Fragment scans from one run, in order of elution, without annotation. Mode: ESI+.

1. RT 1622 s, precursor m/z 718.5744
81.0200 3
86.0210 4
95.0980 4
109.1450 3
184.0880 60
185.0921 7
185.9890 3
266.0521 2
577.5101 9
578.5081 11
579.6010 100
596.7590 3

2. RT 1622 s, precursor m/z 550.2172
239.0850 5
240.1660 5
241.0641 6
356.8690 8
384.0500 11
384.6980 18
385.1600 11
426.8740 15
440.2040 24
441.1820 48
468.8690 7
496.3010 27
496.8790 8
497.2510 100

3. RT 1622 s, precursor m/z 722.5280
97.0630 11
146.9740 49
184.0410 71
185.0760 24
495.2590 81
551.3981 64
576.3950 18
579.6271 10
581.3600 23
598.5181 100
607.4711 49
607.9261 11
663.4230 22
663.8270 9

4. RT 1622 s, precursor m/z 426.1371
56.9820 16
71.0590 19
85.1031 15
101.0200 45
108.9680 14
228.9600 100
271.0610 56
326.2230 19
355.0380 22
356.0320 31
372.9360 17
379.3541 12
383.3931 16
383.8320 17

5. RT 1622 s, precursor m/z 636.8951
67.0241 6
69.0071 5
81.0490 12
121.1520 8
245.1261 5
263.2090 5
337.3220 86
338.2931 100
339.2170 7
427.7280 8
511.8880 7
554.0110 8
600.5760 50
618.5250 6

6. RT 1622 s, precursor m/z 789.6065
183.9850 100
185.0121 37
186.0520 26
187.0670 3

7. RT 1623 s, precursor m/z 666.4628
183.9371 3
440.1651 8
441.2260 19
442.2960 12
496.3190 29
497.2980 100
498.2671 96
542.6130 12
552.3240 9
553.4330 64
554.4070 88
609.4800 14
610.4180 70
648.7620 4

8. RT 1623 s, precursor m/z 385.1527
73.0300 19
91.0270 20
149.1210 24
167.0510 19
221.0031 25
223.0871 33
225.0170 44
226.0100 35
226.9821 100
239.0430 36
240.0620 19
241.1100 52
299.0160 21
301.0270 35

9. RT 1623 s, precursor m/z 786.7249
183.1600 14
183.8550 100
184.2000 45
502.4260 5
506.4670 5
524.4330 10
603.6390 4

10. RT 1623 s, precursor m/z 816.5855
86.0481 9
121.0110 2
125.0370 2
146.9760 6
164.0160 3
183.9821 100
185.0060 24
186.0771 11
633.5621 10
675.5740 7
757.5780 16
773.5720 2

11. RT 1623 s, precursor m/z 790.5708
86.0070 7
120.9631 14
163.9931 20
184.1091 70
185.0880 20
186.0311 19
314.2851 7
315.3221 6
608.5041 5
628.6110 11
649.5870 8
650.6011 100
732.5521 8
748.5861 21

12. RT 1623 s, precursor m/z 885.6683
87.1131 6
118.1301 43
125.0531 5
147.0160 32
184.0790 18
284.0390 5
341.3281 8
503.2411 5
507.2120 5
627.6750 6
680.6110 12
701.6490 9
702.6360 100
826.6480 25

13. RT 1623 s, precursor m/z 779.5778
86.0880 6
146.9970 6
184.0910 22
185.0131 5
186.0120 7
187.1041 3
314.9550 2
316.2990 21
596.2850 6
596.6151 47
638.5311 2
720.6000 29
761.3151 5
762.4620 100

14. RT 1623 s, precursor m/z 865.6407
81.0670 2
86.1021 7
87.0970 2
124.9370 4
184.0580 100
185.0480 38
186.0600 25
597.5151 2
605.5710 5
721.6031 2

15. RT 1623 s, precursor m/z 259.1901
56.9571 50
69.0101 37
81.0231 34
101.0700 51
107.0630 39
111.0170 100
123.1020 41
147.1130 33
149.1411 42
161.0850 32
174.9490 31
213.1971 33
217.0310 36
241.1181 33

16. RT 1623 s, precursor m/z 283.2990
54.9471 10
88.0780 37
142.0661 100

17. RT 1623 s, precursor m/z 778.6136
85.9970 3
146.9230 2
184.0571 29
185.0611 9
185.9750 8
187.1070 2
314.3710 12
315.3430 24
595.4590 4
637.5681 2
719.4960 3
760.9471 2
761.4440 100
778.6180 4

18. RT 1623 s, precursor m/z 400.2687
57.0070 43
71.0550 50
88.1190 79
101.0270 28
110.9880 29
165.0890 35
199.0980 38
221.0240 32
239.1480 29
249.1760 100
267.1821 62
277.0930 54
295.1090 69
382.2550 26

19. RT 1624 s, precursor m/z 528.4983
70.9820 15
83.0000 5
84.9960 12
86.0820 6
102.0620 100
110.9650 6
117.1540 6
129.0231 8
184.1000 57
264.2720 11
311.1060 6
469.2691 10
475.2310 5
510.3070 6

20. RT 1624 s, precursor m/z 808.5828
125.0810 2
147.0000 24
184.0850 100
185.0300 2
465.2980 2
603.6330 17
625.6050 56
749.5580 25

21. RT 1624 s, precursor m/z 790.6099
86.0620 7
120.9810 7
163.9491 14
184.0850 100
185.0771 44
186.0910 41
187.0750 9
341.3760 5
463.2230 3
607.5680 4
627.5690 9
649.6190 63
731.5560 5
747.5010 14

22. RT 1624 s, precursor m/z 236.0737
55.9421 9
57.0420 47
58.0210 11
58.9170 8
76.9190 9
95.0610 39
102.0870 7
104.1060 15
105.0181 14
133.0921 6
140.9860 51
179.1230 19
180.0721 36
219.0170 100

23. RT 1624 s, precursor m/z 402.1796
99.0131 99
100.0161 27
148.9780 23
167.0240 24
171.1250 25
221.0511 41
222.1010 51
225.0710 85
226.0681 100
238.9950 58
239.9921 76
296.0221 90
300.0630 48
314.1660 28

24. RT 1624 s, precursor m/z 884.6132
86.0751 15
146.9350 29
183.9000 5
281.9040 2
284.0610 4
306.8251 2
502.3751 9
506.3080 10
541.2680 6
679.5911 8
701.1390 2
701.5920 100
702.0521 4
825.5490 26

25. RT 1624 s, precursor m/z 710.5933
236.2670 14
252.2620 9
264.1731 100
282.1990 8
284.2820 2
518.5131 2
530.6410 11
532.5831 6
548.5140 7
569.5180 6

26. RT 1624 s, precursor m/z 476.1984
86.0280 32
142.0691 100
149.0111 33
167.0160 29
221.9191 24
227.0641 39
227.9980 23
239.9910 40
240.7810 22
241.2420 23
242.1720 27
298.0930 33
299.9600 38
372.1350 33

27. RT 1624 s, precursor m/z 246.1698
55.0010 7
56.0030 7
68.9850 53
73.0570 6
79.0890 6
83.0210 6
109.0650 6
115.1001 100
131.9970 10
133.9500 6
159.8620 6
162.0660 15
185.9980 8
217.9900 11

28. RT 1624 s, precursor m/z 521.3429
86.0600 5
104.0810 58
105.0970 14
184.1420 100
184.9800 21
216.1261 4
264.3160 17
281.0250 4
282.3521 5
298.8860 4
301.0180 4
465.3581 29
485.4231 3
503.3621 27

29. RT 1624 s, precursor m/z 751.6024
81.0070 9
88.0641 35
146.9640 25
184.1001 100
185.1690 7
361.2601 19
362.2250 23
387.2430 11
388.3040 19
390.2751 12
568.5090 13
605.5500 12
608.4800 8
627.5110 29

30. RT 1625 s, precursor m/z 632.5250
66.9440 27
81.0521 58
95.0890 37
97.0060 31
107.0410 32
133.1390 34
183.9830 39
283.2521 100
283.7811 39
313.1770 52
337.1790 80
339.1820 28
424.8590 34
480.7190 28

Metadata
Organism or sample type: Homo sapiens
Instrument: Orbitrap Eclipse
This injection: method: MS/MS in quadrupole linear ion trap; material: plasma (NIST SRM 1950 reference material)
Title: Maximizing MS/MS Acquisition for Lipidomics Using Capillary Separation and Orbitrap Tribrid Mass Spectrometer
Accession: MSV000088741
